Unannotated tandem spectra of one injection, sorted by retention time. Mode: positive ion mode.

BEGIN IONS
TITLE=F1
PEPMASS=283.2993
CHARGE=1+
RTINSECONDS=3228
54.963 11
142.187 100
END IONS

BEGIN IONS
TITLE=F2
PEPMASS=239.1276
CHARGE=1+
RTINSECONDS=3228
44.903 46
56.963 37
73.083 47
89.079 48
91.007 73
95.118 21
104.953 35
123.134 14
183.101 13
221.017 100
END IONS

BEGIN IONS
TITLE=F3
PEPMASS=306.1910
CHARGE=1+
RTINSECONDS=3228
54.992 23
69.073 9
71.056 12
73.062 16
88.101 100
99.047 90
113.012 12
135.982 14
227.021 9
260.265 22
END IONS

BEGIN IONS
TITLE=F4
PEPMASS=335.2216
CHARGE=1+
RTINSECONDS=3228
56.992 5
85.057 12
88.002 22
102.099 10
120.982 6
149.043 36
241.038 8
261.198 4
317.332 6
335.225 100
END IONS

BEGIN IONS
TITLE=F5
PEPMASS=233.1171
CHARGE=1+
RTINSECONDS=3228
56.947 100
58.923 46
104.983 44
107.104 49
121.066 28
131.014 43
159.046 29
177.026 62
191.016 37
215.220 41
END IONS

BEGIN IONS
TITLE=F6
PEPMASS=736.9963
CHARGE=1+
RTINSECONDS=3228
88.073 35
384.764 23
400.145 14
468.931 22
483.950 25
510.958 31
525.910 34
553.051 100
585.025 33
659.067 16
END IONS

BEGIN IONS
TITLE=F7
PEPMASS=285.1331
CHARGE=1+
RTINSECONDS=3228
54.906 41
57.011 66
88.029 83
89.083 46
95.043 38
98.942 78
141.981 94
143.035 100
144.020 79
268.946 87
END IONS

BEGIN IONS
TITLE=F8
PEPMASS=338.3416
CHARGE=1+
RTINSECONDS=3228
56.954 100
85.090 28
88.065 27
100.082 41
193.072 27
210.072 45
213.215 38
221.197 33
227.108 29
249.080 43
END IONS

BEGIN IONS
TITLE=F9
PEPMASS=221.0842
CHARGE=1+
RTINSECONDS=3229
73.018 22
75.010 6
90.930 18
93.004 12
148.933 100
177.028 7
209.027 6
END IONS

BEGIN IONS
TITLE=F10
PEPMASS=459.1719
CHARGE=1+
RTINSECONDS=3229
148.959 81
166.972 100
221.136 62
222.025 73
225.019 73
226.072 77
239.117 49
240.114 54
299.040 41
299.958 70
END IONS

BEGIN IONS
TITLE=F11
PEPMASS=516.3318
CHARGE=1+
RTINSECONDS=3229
88.118 41
89.032 12
102.124 100
119.144 9
127.090 5
327.275 9
355.238 9
440.165 4
498.398 5
END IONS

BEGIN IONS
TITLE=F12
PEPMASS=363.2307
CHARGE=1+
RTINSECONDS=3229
57.045 31
102.123 100
149.010 53
195.001 5
250.943 10
END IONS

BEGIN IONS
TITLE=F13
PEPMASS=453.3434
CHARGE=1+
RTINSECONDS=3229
71.067 9
88.076 10
164.813 11
210.087 29
245.156 9
253.272 9
355.672 12
411.009 8
417.233 17
435.294 100
END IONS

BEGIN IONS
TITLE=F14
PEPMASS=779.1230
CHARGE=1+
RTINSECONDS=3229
426.901 51
471.818 100
512.898 45
513.879 63
517.824 40
545.884 48
549.918 64
581.967 83
608.901 48
719.022 69
END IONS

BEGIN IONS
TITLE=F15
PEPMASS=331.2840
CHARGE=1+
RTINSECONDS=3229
56.943 25
70.986 9
85.095 14
91.058 11
91.994 9
95.110 10
99.008 100
109.043 9
135.059 8
271.090 8
END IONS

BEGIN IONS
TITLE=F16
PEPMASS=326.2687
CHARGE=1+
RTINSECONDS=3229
56.987 13
58.982 30
70.960 8
85.011 7
88.070 14
89.072 12
117.105 9
121.150 13
183.176 8
242.022 100
END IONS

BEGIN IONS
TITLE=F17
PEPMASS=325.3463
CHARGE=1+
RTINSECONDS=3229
56.930 100
70.970 19
83.104 29
85.090 35
97.132 15
102.039 15
109.075 18
135.155 15
163.001 16
265.165 17
END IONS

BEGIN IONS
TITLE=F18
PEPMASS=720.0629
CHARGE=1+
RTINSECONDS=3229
88.061 100
358.655 43
430.715 53
443.856 46
497.724 62
513.758 38
514.964 37
525.748 87
567.736 45
609.950 46
END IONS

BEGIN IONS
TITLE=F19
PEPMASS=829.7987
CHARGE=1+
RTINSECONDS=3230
70.995 8
84.036 6
111.033 7
184.152 86
523.498 79
540.386 11
570.556 100
646.475 7
700.599 10
770.383 12
END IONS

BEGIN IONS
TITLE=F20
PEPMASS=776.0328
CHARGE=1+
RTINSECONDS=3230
384.713 42
426.774 52
468.870 53
483.922 37
510.903 100
514.868 47
542.901 58
578.967 53
605.927 35
716.068 55
END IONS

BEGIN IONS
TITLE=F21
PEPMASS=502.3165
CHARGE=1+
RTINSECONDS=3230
74.001 6
88.078 100
102.023 12
121.096 8
175.111 7
176.140 6
195.017 7
285.049 5
308.163 6
467.305 7
END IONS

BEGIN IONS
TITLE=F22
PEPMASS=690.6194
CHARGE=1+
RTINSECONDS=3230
109.072 15
147.087 15
184.013 26
369.184 100
440.832 16
497.546 14
507.076 11
520.268 12
548.808 22
658.573 13
END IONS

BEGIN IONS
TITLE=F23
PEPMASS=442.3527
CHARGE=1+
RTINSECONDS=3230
58.956 30
60.015 15
99.042 100
99.979 34
117.154 24
352.942 21
353.244 22
356.399 11
356.832 10
372.459 14
END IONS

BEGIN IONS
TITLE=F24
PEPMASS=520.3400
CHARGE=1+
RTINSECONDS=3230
74.073 7
88.110 45
167.015 15
184.022 100
244.194 7
299.159 10
300.062 24
382.107 11
383.435 16
502.461 21
END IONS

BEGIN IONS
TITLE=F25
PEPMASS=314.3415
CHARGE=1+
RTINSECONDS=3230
54.987 66
57.019 7
81.049 34
91.060 100
92.033 53
99.025 10
149.001 40
149.956 28
225.087 80
226.037 7
END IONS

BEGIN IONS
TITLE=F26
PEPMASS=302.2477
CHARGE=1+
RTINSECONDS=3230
55.003 7
99.043 100
140.931 5
162.991 7
212.947 14
END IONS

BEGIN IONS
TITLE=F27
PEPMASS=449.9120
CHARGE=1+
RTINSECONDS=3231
72.899 10
91.037 17
99.014 100
102.049 29
208.915 35
210.984 80
322.861 26
354.946 11
381.672 13
397.897 11
END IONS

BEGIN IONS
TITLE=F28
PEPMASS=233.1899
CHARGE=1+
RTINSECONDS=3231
56.959 100
95.036 28
104.993 39
144.987 33
159.148 34
173.112 31
177.077 29
187.000 32
191.026 26
215.162 40
END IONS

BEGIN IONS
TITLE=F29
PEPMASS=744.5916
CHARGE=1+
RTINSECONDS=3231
184.008 100
470.665 10
511.677 8
527.252 7
539.845 15
540.167 8
580.012 8
603.581 35
604.059 12
621.739 10
END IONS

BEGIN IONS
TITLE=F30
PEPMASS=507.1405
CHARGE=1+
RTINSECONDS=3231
89.060 13
123.028 77
124.035 25
353.843 64
367.883 19
381.412 16
381.856 100
412.144 34
423.389 15
423.804 16
END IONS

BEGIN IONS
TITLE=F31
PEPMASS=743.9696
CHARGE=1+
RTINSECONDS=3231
412.759 53
427.758 35
455.012 22
496.795 33
497.127 28
511.913 86
525.942 22
538.953 100
620.789 84
621.184 43
END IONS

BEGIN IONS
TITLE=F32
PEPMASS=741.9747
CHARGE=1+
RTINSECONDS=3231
382.738 25
410.759 59
452.728 42
467.975 27
494.847 62
509.832 100
523.841 23
536.756 50
537.090 34
618.942 97
END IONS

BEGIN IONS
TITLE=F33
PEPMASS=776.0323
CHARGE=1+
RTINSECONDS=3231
428.707 33
470.798 48
485.891 28
512.938 100
516.861 63
554.998 31
580.984 57
608.071 43
717.760 37
718.126 59
END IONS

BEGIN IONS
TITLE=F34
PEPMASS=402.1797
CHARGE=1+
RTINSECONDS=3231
99.007 100
100.046 27
221.054 21
222.044 44
225.085 41
226.004 64
239.035 23
240.008 38
296.068 57
299.966 26
END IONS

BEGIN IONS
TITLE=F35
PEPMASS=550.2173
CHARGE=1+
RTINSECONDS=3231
222.059 7
223.145 8
239.035 7
240.022 7
241.246 6
356.765 27
384.742 100
426.748 74
468.901 40
510.939 17
END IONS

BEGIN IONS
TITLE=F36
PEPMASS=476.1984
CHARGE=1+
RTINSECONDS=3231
142.080 100
150.038 45
150.975 45
226.034 46
239.990 47
241.115 57
296.048 45
298.032 46
301.091 58
372.136 91
END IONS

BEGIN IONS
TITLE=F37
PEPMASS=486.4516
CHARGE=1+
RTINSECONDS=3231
58.977 12
59.990 100
88.054 65
135.134 7
313.932 6
357.978 9
374.455 13
374.812 10
385.335 6
402.905 8
END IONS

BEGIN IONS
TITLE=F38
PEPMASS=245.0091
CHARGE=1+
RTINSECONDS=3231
72.963 32
83.051 91
95.109 28
98.956 100
111.014 33
118.938 53
149.108 32
160.942 58
163.028 40
203.050 32
END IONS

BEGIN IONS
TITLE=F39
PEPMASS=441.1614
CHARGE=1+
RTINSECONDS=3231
58.985 36
60.018 14
88.060 100
98.995 64
100.043 27
117.084 12
353.038 18
357.687 28
371.759 49
424.242 10
END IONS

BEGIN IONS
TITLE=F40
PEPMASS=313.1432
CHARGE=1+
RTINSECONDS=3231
54.934 65
56.987 43
70.964 48
81.097 45
91.074 63
121.101 48
139.070 96
149.115 55
203.157 100
226.110 69
END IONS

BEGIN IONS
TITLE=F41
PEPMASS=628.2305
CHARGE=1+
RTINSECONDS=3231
221.111 41
223.059 86
225.086 100
239.124 72
241.025 61
296.955 61
298.978 44
301.169 39
355.136 77
371.156 76
END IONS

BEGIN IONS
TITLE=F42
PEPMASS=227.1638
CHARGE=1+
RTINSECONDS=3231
54.983 100
72.943 20
83.030 47
END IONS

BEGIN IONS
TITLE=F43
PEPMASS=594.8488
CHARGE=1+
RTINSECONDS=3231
356.790 81
357.705 22
400.795 53
428.694 100
442.378 32
442.761 43
443.834 29
457.768 34
484.966 48
513.056 46
END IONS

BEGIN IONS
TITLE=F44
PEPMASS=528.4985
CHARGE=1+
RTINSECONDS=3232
88.073 19
102.120 100
103.084 50
104.089 27
127.109 6
144.998 6
184.010 21
357.312 6
368.927 23
369.275 32
END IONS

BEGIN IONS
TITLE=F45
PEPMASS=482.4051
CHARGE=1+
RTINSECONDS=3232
85.039 45
88.092 75
89.013 90
133.020 95
141.859 81
177.042 44
283.099 100
354.824 44
371.244 38
398.840 55
END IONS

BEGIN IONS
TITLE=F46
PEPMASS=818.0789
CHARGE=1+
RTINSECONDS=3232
184.135 35
185.060 38
427.917 38
429.042 30
470.973 30
512.916 43
528.891 33
554.829 100
555.196 36
759.928 53
END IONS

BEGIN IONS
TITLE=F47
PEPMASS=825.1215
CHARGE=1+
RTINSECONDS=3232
88.017 57
102.082 100
184.112 20
427.811 17
526.855 35
551.548 46
551.906 18
553.873 53
558.874 24
585.858 45
END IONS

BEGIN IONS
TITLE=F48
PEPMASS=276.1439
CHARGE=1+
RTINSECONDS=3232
70.902 6
93.120 22
99.069 100
104.947 16
123.084 9
135.057 28
187.998 7
197.778 12
233.966 7
258.234 7
END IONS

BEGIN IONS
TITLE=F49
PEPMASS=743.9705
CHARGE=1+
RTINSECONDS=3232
286.265 49
414.740 38
456.751 40
471.883 26
485.960 22
498.901 52
513.832 83
540.865 95
580.745 26
622.902 100
END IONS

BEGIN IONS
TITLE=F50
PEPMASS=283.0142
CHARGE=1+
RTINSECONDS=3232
55.009 10
142.061 100
END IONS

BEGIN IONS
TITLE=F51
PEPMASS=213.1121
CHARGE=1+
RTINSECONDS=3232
54.920 58
56.940 53
69.007 100
83.044 26
95.081 31
99.022 46
111.015 34
139.052 28
141.037 31
157.075 37
END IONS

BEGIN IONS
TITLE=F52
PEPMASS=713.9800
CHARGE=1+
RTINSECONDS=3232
382.824 86
424.781 56
439.670 24
466.868 31
508.835 100
512.815 40
540.836 31
576.798 29
577.167 22
603.975 40
END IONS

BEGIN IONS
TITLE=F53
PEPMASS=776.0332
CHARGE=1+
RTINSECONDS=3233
102.135 77
428.900 47
513.848 90
517.858 53
545.890 44
549.978 71
556.005 73
608.998 100
718.728 70
719.178 61
END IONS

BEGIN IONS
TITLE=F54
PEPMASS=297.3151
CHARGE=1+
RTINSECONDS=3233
54.898 38
57.032 32
69.051 22
72.950 22
83.036 19
91.062 18
224.830 20
226.045 21
227.017 100
229.004 22
END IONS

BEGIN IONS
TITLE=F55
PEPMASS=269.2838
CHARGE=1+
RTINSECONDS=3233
57.020 11
69.033 4
81.057 8
83.031 5
99.075 100
END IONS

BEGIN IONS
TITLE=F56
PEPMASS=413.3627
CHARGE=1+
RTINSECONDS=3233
71.038 71
85.036 62
101.123 55
115.104 37
128.943 100
147.030 77
189.149 56
255.097 35
355.764 34
394.931 43
END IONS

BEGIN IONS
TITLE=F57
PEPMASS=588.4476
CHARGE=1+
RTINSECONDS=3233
85.108 12
88.047 100
111.140 10
114.991 11
227.251 9
283.001 8
325.777 12
345.926 25
495.294 10
553.645 11
END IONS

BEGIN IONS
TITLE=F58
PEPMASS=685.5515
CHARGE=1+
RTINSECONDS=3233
123.150 10
239.967 8
354.821 8
355.161 12
358.897 21
360.006 42
428.964 11
430.044 21
570.575 100
570.965 22
END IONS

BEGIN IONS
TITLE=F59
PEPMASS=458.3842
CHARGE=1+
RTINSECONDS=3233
71.034 19
102.081 55
127.130 100
176.800 19
181.024 58
203.121 47
308.339 31
358.782 24
384.867 17
440.421 18
END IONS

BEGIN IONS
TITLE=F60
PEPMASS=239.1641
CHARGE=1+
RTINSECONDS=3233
44.903 51
56.960 51
72.952 35
88.993 31
91.058 75
95.041 22
105.081 50
109.098 21
123.070 29
221.118 100
END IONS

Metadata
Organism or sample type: Homo sapiens
Mass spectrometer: Orbitrap Eclipse
Study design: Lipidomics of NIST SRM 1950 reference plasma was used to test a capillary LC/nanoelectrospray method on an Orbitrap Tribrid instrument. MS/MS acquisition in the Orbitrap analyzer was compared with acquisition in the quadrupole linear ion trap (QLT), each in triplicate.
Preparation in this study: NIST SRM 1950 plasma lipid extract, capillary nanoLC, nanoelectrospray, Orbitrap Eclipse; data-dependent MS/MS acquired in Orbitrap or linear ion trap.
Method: MS/MS in quadrupole linear ion trap
Material: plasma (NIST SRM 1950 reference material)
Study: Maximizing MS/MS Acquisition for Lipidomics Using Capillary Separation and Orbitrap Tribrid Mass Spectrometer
